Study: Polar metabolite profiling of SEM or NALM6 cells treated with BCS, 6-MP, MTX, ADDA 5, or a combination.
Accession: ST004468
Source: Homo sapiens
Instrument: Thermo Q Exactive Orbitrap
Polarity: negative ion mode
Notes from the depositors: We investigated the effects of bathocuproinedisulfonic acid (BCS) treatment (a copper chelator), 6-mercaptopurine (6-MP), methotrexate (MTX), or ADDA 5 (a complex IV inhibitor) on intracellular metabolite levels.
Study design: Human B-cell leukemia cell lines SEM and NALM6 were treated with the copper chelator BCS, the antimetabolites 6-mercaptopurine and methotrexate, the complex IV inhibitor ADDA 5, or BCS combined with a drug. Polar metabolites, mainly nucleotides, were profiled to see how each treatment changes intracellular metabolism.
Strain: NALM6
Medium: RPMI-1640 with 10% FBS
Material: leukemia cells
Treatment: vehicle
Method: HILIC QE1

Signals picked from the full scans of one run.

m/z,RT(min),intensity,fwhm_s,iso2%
322.980,4.93,1.4e6,5,-
259.018,4.93,1.4e6,6,-
173.026,4.93,1.3e6,14,-
94.996,4.93,1.2e6,8,-
177.002,4.93,1.0e6,13,-
139.981,4.93,1.0e6,6,-
111.986,4.93,1.0e6,8,-
111.990,4.93,1.0e6,8,-
182.010,4.95,7.9e6,14,-
89.024,4.95,7.3e6,11,-
277.944,4.95,6.6e6,5,-
410.960,4.95,5.0e6,5,-
382.965,4.95,4.3e6,5,-
137.105,4.95,3.9e6,13,-
351.012,4.95,3.6e6,5,-
261.966,4.95,3.4e6,4,-
154.981,4.95,3.1e6,8,-
426.938,4.95,3.1e6,5,-
492.932,4.95,3.1e6,4,-
426.956,4.95,2.7e6,3,-
229.977,4.95,2.5e6,8,-
594.979,4.95,2.2e6,5,-
274.001,4.95,2.0e6,12,-
185.987,4.95,1.5e6,8,-
183.971,4.95,1.5e6,5,-
306.962,4.95,1.4e6,5,-
130.087,4.98,8.1e6,14,-
213.982,4.98,6.6e6,27,-
641.945,5.01,4.2e6,5,-
94.981,5.01,2.0e6,8,-
261.975,5.01,1.2e6,4,-
183.000,5.01,9.1e5,6,-
182.995,5.01,6.1e5,8,-
319.003,5.01,5.9e5,8,-
263.998,5.01,5.9e5,8,-
257.873,5.01,5.6e5,2,-
138.002,5.03,8.9e6,14,-
758.967,5.03,6.1e6,13,-
233.030,5.03,5.4e6,11,-
364.991,5.03,5.2e6,8,-
